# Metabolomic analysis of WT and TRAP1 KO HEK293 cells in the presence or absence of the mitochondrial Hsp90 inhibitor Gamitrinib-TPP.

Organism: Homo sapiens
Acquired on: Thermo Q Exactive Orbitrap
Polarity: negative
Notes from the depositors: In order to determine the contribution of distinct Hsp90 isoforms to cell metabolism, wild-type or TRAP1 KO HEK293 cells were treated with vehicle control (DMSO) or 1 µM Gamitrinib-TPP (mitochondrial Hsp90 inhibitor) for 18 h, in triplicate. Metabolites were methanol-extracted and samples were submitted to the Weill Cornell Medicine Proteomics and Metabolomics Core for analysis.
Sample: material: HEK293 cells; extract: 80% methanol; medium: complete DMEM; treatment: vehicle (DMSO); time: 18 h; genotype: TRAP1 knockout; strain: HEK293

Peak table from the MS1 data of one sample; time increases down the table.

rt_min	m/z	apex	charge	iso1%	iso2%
10.67	233.935	2.1e5	-	-	-
10.67	440.872	2.0e5	-	-	-
10.67	257.925	1.8e5	-	-	-
10.67	275.935	1.7e5	-	-	-
10.67	220.938	1.6e5	-	-	-
10.67	135.945	1.6e5	-	-	-
10.67	360.087	1.5e5	-	-	-
10.67	303.980	1.4e5	-	-	-
10.67	355.919	1.3e5	-	-	-
10.67	206.103	1.2e5	-	-	-
10.67	161.981	1.2e5	-	-	-
10.67	328.062	1.2e5	-	-	-
10.67	249.109	1.2e5	-	-	-
10.67	462.055	1.1e5	-	-	-
10.67	355.984	1.0e5	-	-	-
10.67	383.081	9.7e4	-	-	-
10.67	101.072	4.8e4	-	-	-
10.67	348.888	3.2e4	-	-	-
10.69	434.893	2.8e5	1	46	51
10.69	236.928	2.8e5	-	-	-
10.69	145.046	2.7e5	-	-	-
10.69	380.905	2.6e5	1	20	-
10.69	286.978	2.6e5	-	-	-
10.69	176.961	2.5e5	-	-	-
10.69	197.940	2.4e5	-	-	-
10.69	390.886	2.3e5	-	-	-
10.69	564.999	1.6e5	-	-	-
10.69	475.959	1.4e5	-	-	-
10.69	127.007	1.3e5	-	-	-
10.69	316.902	1.3e5	-	-	-
10.69	261.013	1.3e5	-	-	-
10.69	433.896	1.3e5	-	-	-
10.69	477.956	1.2e5	-	-	-
10.71	89.970	2.6e5	-	-	-
10.71	218.941	2.5e5	-	-	-
10.71	334.912	1.7e5	-	-	-
10.71	344.075	1.5e5	-	-	-
10.71	272.008	1.4e5	-	-	-
10.71	259.921	1.3e5	-	-	-
10.71	248.979	1.2e5	-	-	-
10.71	74.940	1.0e5	-	-	-
10.71	356.983	9.9e4	-	-	-
10.71	278.938	9.7e4	-	-	-
10.71	278.929	4.7e4	-	-	-
10.71	354.985	4.6e4	-	-	-
10.71	301.932	4.6e4	-	-	-
10.71	84.045	4.5e4	-	-	-
10.71	246.982	4.4e4	-	-	-
10.73	316.097	3.2e5	-	-	-
10.73	141.031	3.1e5	-	-	-
10.73	156.031	2.9e5	-	-	-
10.73	72.993	2.9e5	-	-	-
10.73	268.901	2.7e5	-	-	-
10.73	289.908	2.6e5	-	-	-
10.73	164.012	2.4e5	-	-	-
10.73	136.891	2.4e5	-	-	-
10.73	78.959	2.2e5	-	-	-
10.73	191.020	2.1e5	-	-	-
10.73	233.924	2.0e5	-	-	-
10.73	123.949	1.9e5	-	-	-
10.73	115.004	1.8e5	-	-	-
10.73	118.969	1.5e5	-	-	-
10.73	158.046	1.5e5	-	-	-
10.73	130.014	1.5e5	-	-	-
10.73	162.843	1.5e5	-	-	-
10.73	246.057	1.4e5	-	-	-
10.73	143.047	1.3e5	-	-	-
10.73	182.035	1.2e5	-	-	-
10.73	192.958	1.1e5	-	-	-
10.73	71.013	1.1e5	-	-	-
10.73	169.834	1.0e5	-	-	-
10.73	252.924	1.0e5	-	-	-
10.73	388.918	9.9e4	-	-	-
10.73	175.946	8.4e4	-	-	-
10.73	106.923	8.1e4	-	-	-
10.75	80.975	2.8e5	-	-	-
10.75	241.005	1.7e5	-	-	-
10.75	202.970	1.3e5	-	-	-
10.75	123.020	1.2e5	-	-	-
10.75	142.038	1.0e5	-	-	-
10.75	301.983	1.0e5	-	-	-
10.75	277.051	9.9e4	-	-	-
10.75	240.982	9.6e4	-	-	-
10.75	188.068	9.5e4	-	-	-
10.75	497.012	9.4e4	-	-	-
10.75	288.120	9.4e4	-	-	-
10.75	331.072	9.3e4	-	-	-
10.75	391.886	8.9e4	-	-	-
10.75	303.023	4.7e4	-	-	-
10.75	256.935	3.8e4	-	-	-
10.75	311.169	3.8e4	-	-	-
10.77	259.016	2.6e5	-	-	-
10.77	396.063	1.8e5	-	-	-
10.77	235.931	1.8e5	-	-	-
10.77	352.014	1.6e5	-	-	-
10.77	82.972	1.4e5	-	-	-
10.77	439.055	1.3e5	-	-	-
10.77	157.050	1.2e5	-	-	-
10.77	128.048	1.1e5	-	-	-
10.77	395.145	9.6e4	-	-	-
